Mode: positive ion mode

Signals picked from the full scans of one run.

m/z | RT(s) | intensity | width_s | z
261.898 | 655 | 5.2e3 | 8 | -
166.469 | 655 | 4.7e3 | 27 | -
294.866 | 655 | 2.7e3 | 32 | -
152.996 | 655 | 4.0e3 | 27 | -
259.892 | 655 | 9.2e3 | 6 | -
246.861 | 655 | 3.7e3 | 21 | -
334.871 | 656 | 6.4e3 | 22 | -
336.908 | 656 | 4.4e3 | 32 | -
231.904 | 656 | 3.3e3 | 4 | -
266.878 | 656 | 3.1e3 | 2 | -
321.894 | 656 | 2.5e3 | 12 | -
279.092 | 656 | 6.6e3 | 4 | 1
252.968 | 656 | 3.2e3 | 7 | -
259.895 | 657 | 8.9e3 | 2 | -
111.972 | 657 | 1.2e4 | 8 | -
202.997 | 657 | 3.8e3 | 22 | -
72.937 | 657 | 3.7e3 | 51 | -
145.956 | 657 | 5.2e3 | 36 | -
248.900 | 658 | 5.2e3 | 20 | -
155.989 | 658 | 4.8e3 | 3 | -
297.876 | 658 | 3.2e3 | 4 | -
323.878 | 659 | 5.3e3 | 29 | -
355.042 | 659 | 3.3e3 | 6 | -
236.942 | 660 | 8.2e3 | 2 | -
277.867 | 660 | 4.6e3 | 8 | -
198.940 | 660 | 1.5e4 | 2 | -
77.038 | 660 | 1.2e4 | 1 | -
131.084 | 660 | 9.3e3 | 1 | -
100.111 | 660 | 8.6e3 | 2 | -
229.143 | 660 | 5.6e3 | 4 | -
368.846 | 660 | 4.5e3 | 3 | -
317.055 | 660 | 3.2e3 | 3 | -
200.995 | 660 | 1.1e4 | 36 | -
295.881 | 660 | 4.0e3 | 36 | -
190.966 | 660 | 2.3e3 | 42 | -
266.878 | 661 | 2.9e3 | 6 | -
275.888 | 661 | 2.9e3 | 2 | -
202.010 | 661 | 2.3e3 | 2 | -
259.895 | 662 | 8.6e3 | 5 | -
219.896 | 662 | 6.4e3 | 6 | -
321.900 | 662 | 2.3e3 | 4 | -
276.899 | 662 | 8.0e3 | 6 | -
231.904 | 664 | 3.4e3 | 5 | -
239.962 | 664 | 2.4e3 | 2 | -
305.900 | 665 | 4.8e3 | 27 | -
193.929 | 665 | 3.4e3 | 13 | -
257.975 | 665 | 2.6e3 | 2 | -
279.907 | 665 | 3.4e3 | 3 | -
236.939 | 666 | 8.0e3 | 35 | -
297.868 | 666 | 3.2e3 | 48 | -
210.934 | 666 | 2.6e3 | 6 | -
275.888 | 666 | 2.4e3 | 4 | -
260.925 | 666 | 4.9e3 | 23 | -
219.899 | 666 | 5.8e3 | 14 | -
276.895 | 667 | 6.8e3 | 10 | -
259.895 | 667 | 6.7e3 | 8 | -
255.938 | 668 | 9.4e3 | 2 | -
266.878 | 668 | 2.8e3 | 4 | -
321.898 | 668 | 2.7e3 | 27 | -
355.044 | 669 | 4.1e3 | 4 | -
231.904 | 669 | 3.0e3 | 3 | -
237.074 | 670 | 3.1e3 | 10 | -
298.041 | 671 | 6.0e3 | 22 | -
261.898 | 671 | 4.3e3 | 3 | -
239.966 | 672 | 2.3e3 | 5 | -
231.907 | 672 | 3.6e3 | 2 | -
237.077 | 672 | 2.9e3 | 3 | -
216.086 | 672 | 2.9e3 | 14 | -
279.092 | 674 | 5.4e3 | 9 | -
218.974 | 675 | 5.7e3 | 9 | -
219.896 | 675 | 4.9e3 | 5 | -
232.927 | 675 | 4.7e3 | 2 | -
261.898 | 676 | 4.3e3 | 5 | -
291.929 | 676 | 2.3e3 | 6 | -
276.899 | 676 | 4.8e3 | 3 | -
277.860 | 676 | 2.4e3 | 4 | -
248.904 | 677 | 3.6e3 | 3 | -
216.086 | 677 | 3.2e3 | 4 | -
241.979 | 677 | 2.8e3 | 9 | -
355.038 | 677 | 4.7e3 | 5 | -
231.907 | 677 | 3.6e3 | 3 | -
266.878 | 679 | 2.8e3 | 4 | -
229.139 | 679 | 2.4e3 | 19 | -
185.115 | 679 | 6.1e3 | 30 | -
276.895 | 679 | 4.1e3 | 2 | -
162.007 | 680 | 2.9e3 | 20 | -
257.979 | 680 | 4.0e3 | 10 | -
325.918 | 680 | 3.3e3 | 3 | -
248.900 | 681 | 3.6e3 | 6 | -
231.904 | 681 | 3.9e3 | 3 | -
219.896 | 682 | 4.4e3 | 4 | -
297.876 | 682 | 2.5e3 | 4 | -
239.962 | 682 | 2.3e3 | 3 | -
241.976 | 683 | 2.7e3 | 6 | -
218.977 | 683 | 4.6e3 | 1 | -
237.074 | 683 | 4.0e3 | 14 | -
162.005 | 683 | 2.9e3 | 5 | -
355.039 | 684 | 3.9e3 | 21 | -
232.927 | 684 | 4.9e3 | 11 | -
266.882 | 684 | 2.4e3 | 3 | -
261.898 | 684 | 3.8e3 | 7 | -
218.974 | 685 | 4.7e3 | 5 | -
130.015 | 685 | 3.6e3 | 8 | -
278.935 | 685 | 2.3e3 | 4 | -
272.933 | 686 | 3.2e3 | 4 | -
219.899 | 686 | 4.6e3 | 4 | -
255.010 | 686 | 2.9e3 | 4 | -
234.943 | 686 | 2.9e3 | 5 | -
216.086 | 687 | 3.1e3 | 8 | -
279.092 | 688 | 5.2e3 | 29 | -
145.000 | 688 | 3.3e3 | 17 | -
257.975 | 689 | 4.6e3 | 2 | -
248.904 | 689 | 2.9e3 | 2 | -
255.006 | 689 | 2.8e3 | 4 | -
291.928 | 689 | 2.6e3 | 10 | -
259.895 | 689 | 2.6e3 | 2 | -
77.038 | 690 | 1.5e4 | 3 | -
198.940 | 690 | 1.4e4 | 1 | -
100.112 | 690 | 1.2e4 | 1 | -
88.021 | 690 | 9.1e3 | 1 | -
350.835 | 690 | 7.4e3 | 2 | -
280.094 | 690 | 5.5e3 | 2 | -
192.940 | 690 | 3.4e3 | 2 | -
216.951 | 690 | 2.9e3 | 7 | -
302.078 | 690 | 2.7e3 | 2 | -
216.086 | 690 | 3.3e3 | 3 | -
234.943 | 691 | 2.5e3 | 10 | -
239.969 | 691 | 2.9e3 | 3 | -
219.899 | 692 | 4.1e3 | 8 | -
279.907 | 692 | 4.2e3 | 5 | -
266.878 | 693 | 2.7e3 | 2 | -
216.083 | 693 | 2.7e3 | 3 | -
276.899 | 693 | 2.5e3 | 2 | -
255.942 | 693 | 8.9e3 | 11 | -
274.965 | 693 | 2.6e3 | 3 | -
255.010 | 694 | 3.2e3 | 7 | -
156.041 | 694 | 5.9e3 | 24 | -
241.976 | 694 | 2.8e3 | 3 | -
257.975 | 694 | 4.9e3 | 5 | -
272.933 | 694 | 3.9e3 | 14 | -
357.076 | 694 | 3.4e3 | 44 | -
276.895 | 695 | 2.4e3 | 7 | -
126.991 | 695 | 3.2e3 | 6 | -
309.936 | 695 | 2.4e3 | 39 | -
229.139 | 696 | 2.5e3 | 10 | -
255.006 | 696 | 2.9e3 | 4 | -
231.907 | 696 | 4.3e3 | 9 | -
218.977 | 697 | 4.2e3 | 3 | -
260.925 | 697 | 4.1e3 | 6 | -
255.945 | 697 | 7.8e3 | 3 | -
248.900 | 697 | 2.8e3 | 16 | -
260.925 | 700 | 3.6e3 | 6 | -
260.922 | 700 | 3.3e3 | 3 | -
219.899 | 701 | 4.0e3 | 3 | -
126.994 | 701 | 3.2e3 | 3 | -
255.010 | 702 | 3.1e3 | 3 | -
236.939 | 702 | 6.1e3 | 2 | -
279.907 | 703 | 3.7e3 | 6 | -
257.979 | 703 | 4.9e3 | 3 | -
185.114 | 704 | 7.1e3 | 34 | -
220.166 | 704 | 4.2e3 | 52 | -
218.977 | 704 | 4.0e3 | 2 | -
144.999 | 704 | 3.3e3 | 2 | -
266.882 | 704 | 2.5e3 | 3 | -
126.989 | 704 | 3.6e3 | 4 | -
357.082 | 704 | 3.0e3 | 3 | -
355.036 | 704 | 2.8e3 | 2 | -
218.974 | 705 | 3.5e3 | 2 | -
229.139 | 705 | 2.5e3 | 3 | -
236.939 | 705 | 6.0e3 | 2 | -
241.979 | 705 | 3.1e3 | 9 | -
219.899 | 706 | 3.6e3 | 3 | -
257.975 | 706 | 5.3e3 | 4 | -
216.086 | 706 | 3.2e3 | 8 | -
357.080 | 708 | 3.4e3 | 3 | -
216.083 | 708 | 3.1e3 | 6 | -
231.907 | 708 | 5.0e3 | 3 | -
290.945 | 709 | 6.8e3 | 39 | -
232.927 | 709 | 5.6e3 | 27 | -
257.979 | 709 | 5.3e3 | 4 | -
241.976 | 709 | 3.0e3 | 2 | -
279.907 | 710 | 3.9e3 | 3 | -
274.961 | 710 | 2.7e3 | 2 | -
290.941 | 711 | 6.4e3 | 2 | -
112.977 | 711 | 4.1e3 | 9 | -
357.074 | 711 | 3.1e3 | 3 | -
219.896 | 712 | 3.4e3 | 8 | -
260.925 | 712 | 3.2e3 | 6 | -
266.878 | 712 | 2.5e3 | 4 | -
257.975 | 713 | 5.8e3 | 3 | -
255.945 | 714 | 7.8e3 | 2 | -
357.080 | 714 | 3.0e3 | 5 | -
216.083 | 714 | 2.9e3 | 3 | -
139.990 | 716 | 7.9e3 | 3 | -
231.907 | 716 | 4.9e3 | 3 | -
218.974 | 716 | 3.3e3 | 2 | -
279.092 | 717 | 5.8e3 | 7 | -
241.976 | 717 | 3.2e3 | 3 | -
239.966 | 718 | 3.0e3 | 16 | -
266.882 | 718 | 2.3e3 | 3 | -
